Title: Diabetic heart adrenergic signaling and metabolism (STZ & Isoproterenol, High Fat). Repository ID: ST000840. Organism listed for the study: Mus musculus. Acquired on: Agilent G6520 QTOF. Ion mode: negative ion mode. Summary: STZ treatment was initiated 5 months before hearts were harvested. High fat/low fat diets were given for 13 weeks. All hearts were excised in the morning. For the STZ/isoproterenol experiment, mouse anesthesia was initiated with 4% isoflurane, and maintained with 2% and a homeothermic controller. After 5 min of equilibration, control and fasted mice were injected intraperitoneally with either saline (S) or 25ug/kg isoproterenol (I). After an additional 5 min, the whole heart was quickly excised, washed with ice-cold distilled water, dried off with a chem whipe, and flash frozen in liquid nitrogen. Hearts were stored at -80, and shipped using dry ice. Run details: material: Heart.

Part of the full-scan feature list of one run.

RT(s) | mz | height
772 | 489.281 | 1.1e3
772 | 170.833 | 7.9e2
773 | 316.063 | 6.3e2
773 | 299.818 | 5.8e2
774 | 195.812 | 1.2e3
774 | 177.038 | 6.7e2
774 | 448.266 | 5.9e2
774 | 462.268 | 5.7e2
775 | 276.052 | 8.2e2
775 | 310.901 | 7.1e2
775 | 192.070 | 6.7e2
775 | 435.283 | 6.7e2
775 | 289.064 | 6.2e2
776 | 285.101 | 6.4e2
776 | 255.825 | 6.1e2
777 | 515.286 | 8.1e2
777 | 347.093 | 7.7e2
777 | 390.255 | 5.7e2
777 | 168.836 | 5.6e2
778 | 156.950 | 7.4e2
778 | 434.298 | 6.6e2
778 | 211.077 | 6.6e2
779 | 635.355 | 7.3e2
779 | 458.219 | 5.6e2
780 | 255.820 | 7.1e2
781 | 501.266 | 9.4e2
781 | 257.927 | 6.0e2
782 | 390.249 | 6.2e2
782 | 388.138 | 6.2e2
783 | 248.973 | 1.3e3
783 | 116.072 | 6.5e2
783 | 329.095 | 5.9e2
784 | 174.060 | 9.1e2
784 | 312.905 | 7.9e2
784 | 515.284 | 7.0e2
784 | 341.034 | 6.7e2
784 | 404.235 | 6.1e2
785 | 405.163 | 1.0e3
785 | 473.281 | 8.0e2
785 | 172.834 | 6.0e2
786 | 488.285 | 6.6e2
786 | 637.345 | 5.7e2
787 | 297.823 | 9.2e2
787 | 233.044 | 7.7e2
787 | 274.878 | 7.1e2
787 | 339.031 | 6.1e2
789 | 347.088 | 7.4e2
789 | 673.363 | 6.9e2
789 | 156.946 | 6.1e2
790 | 297.826 | 7.3e2
790 | 435.277 | 6.5e2
790 | 285.101 | 6.0e2
790 | 164.981 | 5.9e2
791 | 174.955 | 1.3e3
791 | 828.991 | 8.8e2
791 | 458.218 | 5.6e2
792 | 290.906 | 6.3e2
793 | 1122.019 | 8.4e2
794 | 463.276 | 8.2e2
795 | 443.138 | 1.0e3
795 | 257.925 | 7.3e2
795 | 472.249 | 6.0e2
797 | 501.267 | 8.7e2
797 | 176.980 | 6.3e2
798 | 132.871 | 8.9e2
798 | 327.027 | 8.0e2
798 | 276.049 | 6.4e2
799 | 255.824 | 7.2e2
799 | 176.983 | 6.6e2
799 | 635.364 | 6.3e2
800 | 138.940 | 8.8e2
800 | 268.902 | 8.2e2
801 | 199.806 | 1.0e3
801 | 364.889 | 9.0e2
801 | 505.267 | 7.9e2
801 | 435.284 | 6.8e2
801 | 442.133 | 6.7e2
802 | 274.882 | 9.3e2
802 | 132.869 | 9.3e2
802 | 275.107 | 7.4e2
802 | 517.286 | 6.5e2
802 | 462.282 | 6.5e2
802 | 347.094 | 6.1e2
803 | 503.276 | 1.1e3
803 | 116.967 | 1.1e3
803 | 463.274 | 1.0e3
804 | 271.102 | 5.9e2
805 | 209.934 | 7.7e2
805 | 637.348 | 7.2e2
805 | 444.239 | 6.5e2
806 | 310.907 | 8.2e2
806 | 488.283 | 7.9e2
806 | 326.026 | 6.9e2
806 | 299.821 | 6.1e2
807 | 327.022 | 1.0e3
807 | 434.292 | 7.3e2
807 | 529.283 | 6.7e2
807 | 673.360 | 6.4e2
808 | 617.353 | 6.3e2
808 | 472.257 | 6.0e2
809 | 390.256 | 7.3e2
810 | 432.265 | 8.4e2
810 | 135.895 | 7.8e2
810 | 459.296 | 6.5e2
811 | 442.137 | 9.8e2
811 | 515.286 | 8.2e2
811 | 161.843 | 7.7e2
811 | 513.294 | 6.4e2
811 | 329.095 | 5.6e2
812 | 505.266 | 6.6e2
813 | 418.244 | 5.9e2
814 | 255.822 | 8.7e2
814 | 501.270 | 8.3e2
814 | 275.105 | 5.6e2
815 | 473.284 | 8.5e2
815 | 270.904 | 6.8e2
815 | 289.062 | 6.5e2
815 | 388.132 | 6.4e2
816 | 116.963 | 1.2e3
816 | 470.257 | 8.7e2
817 | 339.041 | 6.9e2
818 | 297.823 | 7.8e2
818 | 617.344 | 7.4e2
818 | 462.276 | 6.2e2
818 | 408.277 | 5.6e2
819 | 268.902 | 1.1e3
819 | 635.357 | 1.0e3
820 | 447.275 | 1.2e3
820 | 405.162 | 8.8e2
820 | 177.034 | 6.7e2
820 | 289.910 | 6.6e2
821 | 503.281 | 1.0e3
821 | 209.936 | 8.5e2
821 | 274.880 | 7.9e2
821 | 486.252 | 6.5e2
821 | 673.366 | 6.0e2
821 | 517.282 | 6.0e2
821 | 472.256 | 5.9e2
821 | 192.069 | 5.7e2
822 | 501.266 | 1.0e3
822 | 255.825 | 6.6e2
822 | 607.379 | 5.9e2
823 | 221.843 | 8.2e2
823 | 513.296 | 5.8e2
824 | 195.032 | 9.3e2
824 | 138.941 | 8.3e2
825 | 249.036 | 1.2e3
825 | 257.820 | 8.7e2
826 | 347.089 | 7.6e2
826 | 490.288 | 6.4e2
827 | 432.262 | 6.8e2
827 | 259.920 | 5.6e2
828 | 168.838 | 6.2e2
828 | 462.271 | 6.1e2
829 | 195.906 | 1.2e3
829 | 219.847 | 9.3e2
830 | 416.270 | 1.1e3
830 | 274.883 | 6.0e2
830 | 491.277 | 5.7e2
831 | 463.278 | 9.8e2
831 | 488.279 | 8.7e2
831 | 255.821 | 6.6e2
831 | 275.109 | 6.4e2
833 | 473.277 | 8.5e2
833 | 263.007 | 7.7e2
834 | 116.930 | 1.3e3
834 | 503.275 | 1.1e3
835 | 116.962 | 1.2e3
835 | 339.036 | 7.7e2
836 | 448.275 | 6.7e2
837 | 283.264 | 1.1e3
838 | 293.892 | 8.7e2
838 | 475.300 | 7.7e2
839 | 515.286 | 8.5e2
839 | 290.907 | 7.0e2
839 | 250.981 | 6.1e2
839 | 661.371 | 5.9e2
840 | 275.220 | 6.8e2
840 | 135.895 | 6.5e2
840 | 671.333 | 5.9e2
841 | 607.369 | 5.6e2
842 | 617.351 | 7.7e2
843 | 219.845 | 9.4e2
843 | 462.273 | 6.7e2
843 | 486.254 | 6.7e2
845 | 233.047 | 9.6e2
845 | 263.005 | 7.7e2
845 | 299.820 | 6.9e2
845 | 505.278 | 6.1e2
846 | 432.265 | 8.2e2
846 | 255.823 | 8.2e2
846 | 477.294 | 6.4e2
846 | 259.924 | 6.3e2
847 | 294.890 | 7.4e2
848 | 517.275 | 6.9e2
848 | 93.035 | 6.1e2
849 | 473.286 | 7.9e2
849 | 257.822 | 7.4e2
849 | 391.265 | 5.8e2
850 | 513.290 | 7.6e2
850 | 327.025 | 7.4e2
850 | 192.071 | 5.7e2
851 | 939.000 | 9.4e2
851 | 673.361 | 7.5e2
851 | 474.274 | 5.6e2
852 | 405.161 | 8.5e2
852 | 289.062 | 7.9e2
852 | 273.882 | 5.7e2
852 | 444.250 | 5.6e2
853 | 470.261 | 6.2e2
853 | 423.275 | 6.0e2
854 | 619.340 | 5.6e2
855 | 432.270 | 7.1e2
855 | 347.213 | 6.4e2
857 | 706.065 | 1.0e3
857 | 619.995 | 9.5e2
857 | 724.073 | 5.7e2
858 | 488.286 | 9.9e2
858 | 576.032 | 8.4e2
858 | 408.013 | 7.4e2
858 | 365.224 | 5.6e2
859 | 581.369 | 1.2e3
859 | 116.961 | 8.9e2
859 | 598.014 | 8.0e2
859 | 328.043 | 7.7e2
859 | 736.039 | 6.4e2
860 | 578.015 | 1.2e3
860 | 275.104 | 7.2e2
860 | 684.082 | 6.6e2
860 | 426.025 | 6.3e2
861 | 406.245 | 6.2e2
863 | 120.039 | 6.5e2
864 | 421.227 | 1.1e3
864 | 211.081 | 8.5e2
864 | 263.009 | 8.0e2
864 | 517.280 | 6.7e2
865 | 473.286 | 1.0e3
865 | 257.926 | 9.1e2
865 | 476.322 | 5.9e2
866 | 432.264 | 7.6e2
866 | 513.297 | 7.2e2
867 | 255.821 | 6.4e2
868 | 233.048 | 8.2e2
868 | 475.304 | 7.1e2
869 | 219.845 | 7.9e2
869 | 505.277 | 6.3e2
869 | 450.297 | 5.7e2
870 | 463.277 | 1.2e3
870 | 327.022 | 1.1e3
870 | 470.256 | 6.3e2
871 | 195.908 | 1.2e3
871 | 491.270 | 7.6e2
871 | 607.382 | 6.6e2
872 | 283.265 | 1.1e3
874 | 156.946 | 7.2e2
874 | 547.303 | 5.7e2
875 | 297.824 | 1.2e3
875 | 273.882 | 7.9e2
875 | 275.106 | 7.4e2
875 | 404.233 | 6.9e2
876 | 603.961 | 1.0e3
876 | 219.849 | 8.0e2
876 | 405.163 | 7.2e2
876 | 442.137 | 6.6e2
877 | 199.805 | 7.7e2
877 | 339.033 | 7.2e2
877 | 361.188 | 6.8e2
877 | 275.221 | 6.5e2
877 | 513.288 | 6.2e2
878 | 443.135 | 7.3e2
878 | 235.924 | 6.6e2
878 | 311.906 | 5.9e2
879 | 345.091 | 1.2e3
879 | 421.228 | 7.9e2
879 | 211.077 | 7.6e2
879 | 475.293 | 6.8e2
879 | 505.283 | 5.7e2
879 | 472.252 | 5.7e2
879 | 250.983 | 5.6e2
880 | 268.904 | 1.0e3
880 | 339.037 | 8.9e2
880 | 219.846 | 5.8e2
881 | 473.288 | 1.0e3
881 | 233.044 | 1.0e3
881 | 255.823 | 7.4e2
881 | 146.027 | 5.6e2
882 | 249.036 | 8.7e2
882 | 515.284 | 8.0e2
882 | 459.304 | 7.8e2
882 | 211.081 | 6.9e2
883 | 312.907 | 1.1e3
883 | 327.026 | 7.1e2
884 | 501.268 | 9.2e2
884 | 1017.963 | 8.5e2
884 | 294.891 | 6.6e2
886 | 434.296 | 1.2e3
886 | 176.046 | 1.2e3
887 | 503.274 | 1.2e3
887 | 435.283 | 1.2e3
887 | 177.038 | 6.8e2
887 | 276.049 | 6.8e2
887 | 504.298 | 5.6e2
888 | 448.274 | 7.8e2
888 | 273.885 | 6.6e2
889 | 174.060 | 8.1e2
889 | 582.373 | 7.5e2
889 | 293.891 | 6.0e2
891 | 473.280 | 9.9e2
891 | 327.019 | 9.2e2
891 | 257.819 | 8.5e2
891 | 462.277 | 7.4e2
891 | 444.242 | 7.3e2
891 | 448.270 | 6.5e2
892 | 491.279 | 6.4e2
892 | 221.842 | 5.9e2
894 | 459.304 | 8.6e2
894 | 219.848 | 6.8e2
895 | 268.903 | 1.1e3
895 | 138.941 | 1.0e3
895 | 432.269 | 7.5e2
895 | 444.236 | 6.3e2
896 | 673.364 | 9.8e2
896 | 249.041 | 9.4e2
896 | 396.865 | 6.6e2
896 | 365.224 | 6.2e2
896 | 260.920 | 6.1e2
898 | 515.288 | 9.1e2
898 | 443.133 | 6.3e2
900 | 249.037 | 9.6e2
900 | 416.268 | 9.5e2
900 | 408.282 | 9.3e2
900 | 195.034 | 6.7e2
900 | 693.971 | 6.1e2
901 | 475.298 | 8.4e2
901 | 529.292 | 6.0e2
902 | 477.272 | 6.7e2
903 | 607.375 | 8.0e2
903 | 304.171 | 7.5e2
903 | 423.282 | 6.5e2
904 | 470.255 | 8.5e2
904 | 306.079 | 6.1e2
906 | 283.264 | 1.1e3
906 | 327.025 | 8.4e2
906 | 491.270 | 7.0e2
906 | 530.321 | 6.3e2
906 | 93.035 | 6.2e2
907 | 255.825 | 8.0e2
907 | 365.225 | 5.6e2
908 | 405.161 | 9.2e2
908 | 289.909 | 8.9e2
908 | 275.106 | 7.2e2
908 | 275.220 | 6.9e2
909 | 257.924 | 9.7e2
909 | 299.820 | 9.4e2
909 | 116.073 | 7.0e2
909 | 278.152 | 6.0e2
911 | 459.308 | 8.8e2
912 | 435.286 | 1.2e3
912 | 463.273 | 1.1e3
912 | 339.034 | 8.1e2
912 | 448.278 | 6.3e2
912 | 293.893 | 6.1e2
913 | 501.267 | 1.0e3
913 | 259.921 | 8.6e2
913 | 938.997 | 9.2e2
913 | 671.339 | 6.2e2
914 | 473.286 | 9.4e2
914 | 450.309 | 8.3e2
914 | 637.348 | 6.6e2
914 | 519.109 | 6.0e2
915 | 276.051 | 6.3e2
916 | 475.300 | 9.2e2
916 | 289.912 | 7.5e2
916 | 504.294 | 6.6e2
916 | 347.089 | 6.1e2
916 | 499.280 | 5.7e2
917 | 390.254 | 1.2e3
917 | 339.039 | 7.3e2
917 | 260.919 | 6.1e2
918 | 446.247 | 6.1e2
919 | 176.046 | 1.2e3
919 | 448.268 | 8.5e2
919 | 421.229 | 8.2e2
919 | 306.074 | 7.6e2
919 | 505.279 | 7.3e2
919 | 172.830 | 5.7e2
920 | 473.280 | 1.1e3
920 | 515.291 | 7.8e2
920 | 477.285 | 6.5e2
921 | 116.962 | 9.6e2
922 | 195.811 | 1.1e3
922 | 444.242 | 7.6e2
922 | 405.155 | 6.9e2
922 | 406.248 | 5.7e2
923 | 477.272 | 6.4e2
924 | 270.907 | 6.3e2
925 | 141.018 | 7.8e2
925 | 404.233 | 7.7e2
926 | 345.090 | 1.3e3
926 | 306.080 | 9.2e2
